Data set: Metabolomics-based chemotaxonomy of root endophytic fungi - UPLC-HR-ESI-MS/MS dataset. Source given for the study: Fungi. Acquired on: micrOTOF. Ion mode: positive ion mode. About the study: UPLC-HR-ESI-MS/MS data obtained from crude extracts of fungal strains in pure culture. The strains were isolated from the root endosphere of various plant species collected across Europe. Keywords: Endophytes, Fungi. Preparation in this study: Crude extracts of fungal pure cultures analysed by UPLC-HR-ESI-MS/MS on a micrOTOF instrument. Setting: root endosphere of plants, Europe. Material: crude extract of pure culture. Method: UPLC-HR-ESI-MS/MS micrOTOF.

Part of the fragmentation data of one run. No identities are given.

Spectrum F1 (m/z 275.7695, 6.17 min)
m/z: 105.065 105.072 142.975 105.059 105.078 95.081 142.982 158.966 142.967 149.021 153.001 153.009 115.056 95.087 143.005 165.036 100.953 156.954 109.100 156.962 149.013 95.075 165.028 129.069 132.088 142.998 143.104 132.096
int: 999 942 541 490 484 445 414 388 369 369 369 356 350 337 337 331 305 305 293 293 286 280 280 274 274 274 274 267

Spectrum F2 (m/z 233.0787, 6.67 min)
m/z: 133.061 95.081 95.087 119.055 189.054 109.093 107.093 129.069 117.068 95.075 105.072 119.090 105.033 176.040 148.046 163.076 107.047 103.057 100.081 145.063 161.062 95.094
int: 999 983 815 807 719 631 607 599 576 543 527 519 496 488 480 464 448 424 416 408 368 344

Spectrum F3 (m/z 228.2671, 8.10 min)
m/z: 212.051 150.023 114.084 118.972 184.049 130.002 199.086 105.065 116.965 172.077 128.083 122.032 188.078 155.066 174.057 97.061 95.081 97.054 121.087 129.012 142.073 147.128 151.059
int: 999 456 291 287 221 200 200 187 182 178 174 165 156 152 152 143 139 139 139 139 139 139 135

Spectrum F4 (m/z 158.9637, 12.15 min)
m/z: 100.074 100.068 100.081 100.062 100.087 100.093 100.100 101.074 101.068 100.106 101.081 101.061 103.089 103.095
int: 999 938 658 455 402 237 199 180 166 118 85 80 43 43
